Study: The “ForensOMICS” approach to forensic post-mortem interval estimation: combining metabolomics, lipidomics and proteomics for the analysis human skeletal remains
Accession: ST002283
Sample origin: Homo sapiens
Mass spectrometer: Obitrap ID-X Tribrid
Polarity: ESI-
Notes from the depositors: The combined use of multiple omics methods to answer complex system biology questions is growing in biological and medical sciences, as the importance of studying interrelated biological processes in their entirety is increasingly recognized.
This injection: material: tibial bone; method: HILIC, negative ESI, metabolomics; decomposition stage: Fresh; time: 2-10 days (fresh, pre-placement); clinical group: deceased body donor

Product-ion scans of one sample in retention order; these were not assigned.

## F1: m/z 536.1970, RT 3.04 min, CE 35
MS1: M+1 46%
'358.095': 100, '490.192': 82, '225.998': 58, '100.933': 26, '106.067': 23, '173.941': 17, '326.843': 16, '71.895': 15, '127.085': 14

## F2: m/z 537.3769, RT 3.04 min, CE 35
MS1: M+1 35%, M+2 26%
'72.993': 100, '537.377': 51, '359.097': 46, '158.975': 33, '491.192': 28, '129.055': 25, '387.249': 19, '177.194': 19, '93.904': 18, '233.946': 17

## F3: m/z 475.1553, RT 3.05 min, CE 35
'475.155': 100, '293.945': 17, '298.177': 16, '212.106': 15, '399.132': 15, '93.941': 15, '85.997': 15, '243.968': 14, '248.153': 14

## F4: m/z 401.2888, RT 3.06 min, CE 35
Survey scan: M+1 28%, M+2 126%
'112.985': 100, '146.187': 50, '310.796': 50, '284.765': 47, '312.264': 46, '89.112': 44

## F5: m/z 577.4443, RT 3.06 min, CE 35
'173.409': 100, '577.444': 22, '268.460': 14, '103.823': 9, '253.023': 9, '298.404': 9, '75.595': 9, '100.223': 9, '74.380': 8

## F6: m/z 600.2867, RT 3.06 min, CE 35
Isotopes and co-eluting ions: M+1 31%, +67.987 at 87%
'464.313': 100, '532.300': 37, '196.037': 13, '267.268': 11, '464.275': 8, '78.959': 7, '140.011': 7, '107.967': 5, '252.839': 5, '123.887': 5

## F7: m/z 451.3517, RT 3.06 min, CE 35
'405.345': 100, '173.844': 53, '143.118': 51, '441.851': 49, '116.928': 49, '126.873': 44, '412.292': 44, '105.015': 39

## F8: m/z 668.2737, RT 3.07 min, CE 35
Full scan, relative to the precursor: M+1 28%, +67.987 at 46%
'464.312': 100, '532.300': 35, '140.010': 9, '267.268': 9, '193.796': 8, '113.985': 7, '95.056': 7, '222.051': 6

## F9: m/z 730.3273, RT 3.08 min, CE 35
'684.436': 100, '552.339': 88, '462.288': 81, '594.385': 77, '158.976': 44, '100.934': 42, '616.259': 26, '115.921': 21, '548.268': 18, '562.902': 17

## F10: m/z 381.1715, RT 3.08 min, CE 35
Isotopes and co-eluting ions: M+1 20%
'381.172': 100, '176.900': 44, '244.886': 23, '116.928': 22, '304.140': 20, '81.911': 18, '370.659': 18, '145.879': 17, '354.129': 17, '251.916': 16

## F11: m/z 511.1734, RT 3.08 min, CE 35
'333.071': 100, '465.168': 85, '102.956': 29, '315.061': 23, '238.930': 21, '228.014': 19, '260.882': 12, '137.006': 11, '238.870': 11, '89.876': 10

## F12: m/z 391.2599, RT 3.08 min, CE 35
'186.928': 100, '254.915': 71, '186.937': 14, '318.937': 10, '73.957': 9, '169.175': 8, '102.956': 8, '313.786': 8, '112.091': 7

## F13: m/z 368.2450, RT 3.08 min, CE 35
'324.092': 100, '224.076': 74, '296.097': 62, '199.044': 34, '268.065': 26, '156.998': 22, '183.050': 18, '226.018': 11, '210.060': 9, '181.034': 9

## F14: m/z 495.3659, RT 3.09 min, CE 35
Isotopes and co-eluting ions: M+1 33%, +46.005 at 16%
'495.367': 100, '95.013': 48, '475.022': 33, '346.788': 32, '267.267': 30, '221.086': 28, '106.125': 27, '418.441': 26, '98.132': 24

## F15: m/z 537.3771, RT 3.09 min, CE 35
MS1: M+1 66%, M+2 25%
'72.993': 100, '112.985': 61, '359.097': 44, '491.316': 35, '508.896': 34, '384.947': 32, '225.999': 32, '115.055': 29, '98.996': 28

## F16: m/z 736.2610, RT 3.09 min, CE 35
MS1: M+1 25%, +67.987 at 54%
'464.312': 100, '532.299': 30, '333.952': 13, '175.013': 12, '117.076': 8, '95.092': 7

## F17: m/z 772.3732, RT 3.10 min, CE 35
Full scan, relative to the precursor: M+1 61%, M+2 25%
'462.284': 100, '158.974': 83, '100.933': 77, '726.475': 64, '594.380': 60, '348.081': 23, '191.220': 22, '277.107': 22, '229.932': 21, '106.094': 17

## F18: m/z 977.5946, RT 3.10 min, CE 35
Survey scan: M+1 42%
'655.419': 100, '277.179': 22, '271.804': 13, '408.891': 13, '405.443': 12, '439.084': 12, '323.180': 12, '273.218': 11, '223.789': 10, '224.223': 10

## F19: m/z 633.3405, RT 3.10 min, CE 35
'582.449': 100, '113.966': 92, '259.108': 90, '141.077': 78

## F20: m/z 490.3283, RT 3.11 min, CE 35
'490.328': 100, '196.037': 14, '140.011': 12, '78.958': 12, '176.221': 10, '413.319': 8, '229.129': 8, '129.040': 8, '365.265': 8

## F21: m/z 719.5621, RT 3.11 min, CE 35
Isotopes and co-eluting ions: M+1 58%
'281.249': 100, '719.567': 74, '673.363': 18, '373.462': 10, '190.203': 9, '312.284': 8, '146.825': 8

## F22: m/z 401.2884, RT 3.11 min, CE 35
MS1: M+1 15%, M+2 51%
'112.985': 100, '102.952': 89, '237.270': 86, '202.127': 85, '85.105': 75, '94.888': 74, '186.099': 74, '68.092': 73, '74.925': 69

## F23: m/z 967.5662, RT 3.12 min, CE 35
'655.418': 100, '967.564': 50, '225.255': 30, '685.656': 25, '791.094': 25, '639.760': 25, '334.874': 23, '225.962': 23, '106.048': 18, '109.066': 15

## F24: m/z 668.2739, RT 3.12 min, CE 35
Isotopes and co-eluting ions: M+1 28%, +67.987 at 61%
'464.313': 100, '532.301': 28, '162.893': 17, '245.966': 11, '112.985': 11, '411.712': 10, '356.188': 10, '156.111': 10, '310.133': 10, '289.080': 10

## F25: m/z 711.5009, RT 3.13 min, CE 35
'266.250': 100, '88.063': 100, '316.937': 97, '93.053': 95, '464.720': 93, '87.089': 92, '108.932': 84

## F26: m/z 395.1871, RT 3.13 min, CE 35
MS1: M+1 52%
'395.187': 100, '116.928': 35, '99.925': 22, '211.106': 15, '328.174': 14, '286.016': 14, '326.273': 14, '247.986': 14, '295.341': 13

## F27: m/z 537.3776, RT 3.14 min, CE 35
'72.993': 100, '491.194': 98, '459.325': 89, '491.401': 74, '465.540': 55, '390.911': 50, '516.695': 48, '121.847': 47, '114.051': 46, '77.037': 44

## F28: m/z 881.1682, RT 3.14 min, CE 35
'223.027': 100, '538.465': 97, '400.292': 82, '299.025': 81, '230.138': 75, '226.872': 75, '398.332': 71, '214.039': 68, '193.791': 66, '232.131': 65

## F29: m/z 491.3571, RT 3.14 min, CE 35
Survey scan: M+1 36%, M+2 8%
'89.024': 100, '115.920': 97, '100.933': 89, '96.959': 82, '278.245': 74, '158.974': 69, '479.856': 68, '101.107': 65, '182.868': 63

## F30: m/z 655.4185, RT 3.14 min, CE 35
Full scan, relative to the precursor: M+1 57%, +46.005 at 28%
'655.419': 100, '277.180': 33, '347.222': 26, '100.933': 25, '627.343': 19, '153.983': 17, '253.904': 16, '81.019': 16, '295.086': 15, '272.813': 14
